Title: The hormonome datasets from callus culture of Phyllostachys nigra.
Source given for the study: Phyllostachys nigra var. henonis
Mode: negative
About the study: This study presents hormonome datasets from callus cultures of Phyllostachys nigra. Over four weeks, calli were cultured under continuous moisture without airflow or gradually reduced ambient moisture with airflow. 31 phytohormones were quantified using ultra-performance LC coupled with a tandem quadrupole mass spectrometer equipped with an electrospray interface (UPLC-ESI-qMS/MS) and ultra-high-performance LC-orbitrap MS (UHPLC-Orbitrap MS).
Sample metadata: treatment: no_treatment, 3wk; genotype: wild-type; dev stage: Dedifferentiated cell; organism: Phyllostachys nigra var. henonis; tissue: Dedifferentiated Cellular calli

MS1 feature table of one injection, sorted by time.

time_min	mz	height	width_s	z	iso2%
10.29	179.119	8.6e4	5	-	-
10.34	174.097	2.4e3	8	-	-
10.41	178.958	6.3e2	3	-	-
10.41	174.122	5.8e3	7	-	-
10.44	179.072	3.8e4	9	-	-
10.48	179.108	1.6e3	10	-	-
10.48	179.083	1.0e3	7	-	-
10.61	179.087	6.5e5	6	-	-
10.64	174.085	7.1e4	6	-	-
10.69	179.108	1.4e3	8	-	-
10.70	174.110	1.1e3	3	-	-
10.73	174.056	2.0e4	6	-	-
10.74	178.999	4.2e3	119	-	-
10.77	174.077	7.4e2	3	-	-
10.82	179.083	1.1e3	6	-	-
10.85	179.030	5.8e2	2	-	-
10.86	179.075	1.3e3	4	-	-
10.88	179.046	2.8e3	10	-	-
10.97	179.119	8.3e2	4	-	-
11.02	179.071	4.1e5	7	-	-
11.02	174.110	2.4e3	5	-	-
11.05	174.122	1.8e4	5	-	-
11.06	179.082	1.5e3	7	-	-
11.11	174.020	1.8e3	12	-	-
11.17	174.077	6.2e3	8	-	-
11.20	173.995	9.9e2	3	-	-
11.22	179.071	3.8e5	6	-	-
11.23	174.122	2.1e4	11	-	-
11.25	178.978	2.8e4	29	-	-
11.29	174.049	1.4e3	27	-	-
11.30	179.082	9.9e2	3	-	-
11.31	174.020	1.8e3	14	-	-
11.33	173.995	9.3e2	4	-	-
11.35	179.083	1.1e3	3	-	-
11.36	179.026	3.8e3	2	-	-
11.39	179.035	8.5e5	6	-	-
11.43	179.108	1.9e3	10	-	-
11.45	174.077	8.5e2	3	-	-
11.53	263.140	1.7e3	12	-	-
11.55	269.249	1.9e3	11	-	-
11.57	263.129	4.1e3	6	-	-
11.66	263.092	3.2e4	7	-	-
11.67	269.059	1.4e3	5	-	-
11.72	269.123	3.1e3	10	-	-
11.72	269.032	1.2e3	4	-	-
11.74	269.088	5.9e3	34	-	-
11.76	263.035	4.6e3	42	-	-
11.77	263.104	1.4e4	20	-	-
11.81	263.140	3.7e3	8	-	-
11.81	269.059	2.1e3	6	-	-
11.84	269.248	1.3e3	12	-	-
11.84	269.159	8.5e2	3	-	-
11.90	269.158	1.1e3	3	-	-
11.97	268.999	8.1e2	2	-	-
11.97	263.125	3.1e3	5	-	-
12.00	269.212	6.4e3	179	-	-
12.06	269.151	1.9e3	2	-	-
12.08	269.167	8.3e3	5	-	-
12.08	269.249	1.3e3	3	-	-
12.12	269.093	1.5e4	4	-	-
12.14	263.129	4.7e4	6	-	-
12.17	263.122	2.6e3	4	-	-
12.18	263.113	1.9e4	5	-	-
12.18	263.140	1.0e4	5	-	-
12.20	269.103	2.5e5	5	-	-
12.22	263.076	1.1e4	7	-	-
12.25	269.249	1.2e3	3	-	-
12.28	269.088	6.0e3	11	-	-
12.29	269.176	1.9e4	5	-	-
12.31	269.123	5.7e3	5	-	-
12.32	269.023	1.7e3	3	-	-
12.34	263.150	4.4e4	5	-	-
12.35	269.059	2.8e3	3	-	-
12.39	262.976	2.2e3	9	-	-
12.39	269.093	5.7e4	5	-	-
12.42	269.159	4.0e4	5	-	-
12.42	263.042	1.4e3	9	-	-
12.46	263.104	8.7e5	5	-	-
12.49	269.151	1.0e4	4	-	-
12.52	263.140	3.7e3	8	-	-
12.52	262.976	2.4e3	18	-	-
12.54	269.059	2.0e3	8	-	-
12.54	269.115	1.7e3	14	-	-
12.60	269.067	3.0e3	10	-	-
12.60	263.092	4.7e5	5	-	-
12.62	269.159	2.4e3	6	-	-
12.67	263.069	3.4e3	6	-	-
12.67	263.041	1.6e3	8	-	-
12.69	269.059	1.8e3	6	-	-
12.69	263.056	3.2e3	21	-	-
12.70	269.150	1.1e4	5	-	-
12.74	269.046	2.5e3	4	-	-
12.79	269.249	1.4e3	6	-	-
12.79	263.150	6.3e3	6	-	-
12.82	269.115	2.6e3	18	-	-
12.88	269.248	1.2e3	4	-	-
12.88	263.129	5.2e4	4	-	-
12.91	269.176	5.2e4	5	-	-
12.92	262.935	9.8e2	2	-	-
12.94	269.060	1.4e3	5	-	-
12.95	269.151	2.3e3	3	-	-
12.96	269.130	9.4e3	4	-	-
12.96	262.976	1.7e3	3	-	-
12.98	269.103	5.2e4	7	-	-
13.00	269.140	1.8e5	7	-	-
13.02	263.035	1.8e3	5	-	-
13.04	269.182	3.8e3	2	-	-
13.05	263.177	5.5e3	4	-	-
13.07	269.166	1.0e6	5	-	-
13.12	269.175	3.7e4	8	-	-
13.13	263.129	4.1e5	5	-	-
13.15	269.046	2.1e3	6	-	-
13.17	263.041	3.0e3	9	-	-
13.19	263.025	3.2e3	5	-	-
13.20	269.151	2.4e3	2	-	-
13.20	269.249	1.4e3	4	-	-
13.22	262.935	1.4e3	3	-	-
13.22	269.159	1.1e3	3	-	-
13.23	263.035	1.9e3	19	-	-
13.25	269.059	1.6e3	3	-	-
13.27	262.976	1.3e3	8	-	-
13.28	269.249	1.0e3	2	-	-
13.29	268.999	5.9e4	6	-	-
13.32	263.140	2.9e3	14	-	-
13.33	269.151	3.2e3	6	-	-
13.34	269.123	4.5e3	17	-	-
13.34	263.041	1.2e3	3	-	-
13.38	269.115	5.7e3	9	-	-
13.39	269.176	2.9e4	6	-	-
13.40	263.069	2.2e3	9	-	-
13.41	263.041	1.6e3	5	-	-
13.41	269.159	3.3e4	6	-	-
13.43	263.177	1.2e3	2	-	-
13.51	263.041	1.4e3	3	-	-
13.53	268.999	2.4e4	6	-	-
13.56	269.151	2.5e3	5	-	-
13.56	269.081	3.8e3	9	-	-
13.57	263.176	7.9e2	2	-	-
13.57	269.006	1.3e3	2	-	-
13.61	263.035	2.0e3	15	-	-
13.65	269.176	2.5e4	6	-	-
13.67	269.115	7.8e3	11	-	-
13.67	269.123	7.1e3	9	-	-
13.69	263.165	9.1e2	2	-	-
13.69	269.129	1.2e3	3	-	-
13.72	262.988	1.2e4	6	-	-
13.73	269.095	1.6e3	4	-	-
13.76	263.149	3.7e3	10	-	-
13.78	269.249	1.4e3	4	-	-
13.82	269.151	1.6e3	2	-	-
13.86	269.082	4.2e4	5	-	-
13.88	269.176	2.4e4	11	-	-
13.93	263.140	3.2e3	16	-	-
13.94	269.159	1.3e3	3	-	-
13.95	269.123	7.1e3	5	-	-
13.98	269.115	7.1e3	12	-	-
14.01	269.059	2.9e3	4	-	-
14.01	269.168	1.1e3	3	-	-
14.01	263.056	2.2e3	14	-	-
14.01	263.035	2.1e3	15	-	-
14.03	269.082	1.9e3	5	-	-
14.08	268.999	1.3e4	5	-	-
14.08	263.140	4.2e3	6	-	-
14.11	263.069	1.8e3	2	-	-
14.13	269.159	1.6e3	5	-	-
14.14	269.249	1.3e3	3	-	-
14.15	263.087	1.9e3	3	-	-
14.17	262.935	1.6e3	2	-	-
14.18	263.068	1.3e3	6	-	-
14.19	269.248	1.2e3	2	-	-
14.20	269.082	1.2e3	2	-	-
14.23	263.056	1.9e3	15	-	-
14.25	269.123	2.0e3	9	-	-
14.28	269.176	2.6e5	7	-	-
14.29	263.177	2.6e3	5	-	-
14.29	262.934	1.3e3	6	-	-
14.32	263.104	2.1e4	7	-	-
14.33	269.017	2.5e3	6	-	-
14.33	269.123	1.3e3	2	-	-
14.35	269.005	1.4e3	7	-	-
14.35	269.082	1.1e3	3	-	-
14.42	269.130	1.5e3	7	-	-
14.43	263.006	2.5e4	5	-	-
14.43	269.088	1.2e4	105	-	-
14.44	268.999	2.7e3	7	-	-
14.45	262.935	1.5e3	4	-	-
14.46	263.068	1.7e3	8	-	-
14.47	263.140	6.8e3	6	-	-
14.47	263.150	1.9e3	4	-	-
14.48	269.123	3.0e3	3	-	-
14.53	209.009	3.8e3	74	-	-
14.53	214.036	1.0e3	2	-	-
14.54	214.181	1.2e3	4	-	-
14.55	209.101	2.0e3	9	-	-
14.55	209.013	1.5e3	4	-	-
14.56	208.985	1.4e3	4	-	-
14.58	209.056	1.5e3	6	-	-
14.58	214.072	1.3e3	8	-	-
14.61	214.117	1.6e5	5	-	-
14.64	209.077	1.9e3	8	-	-
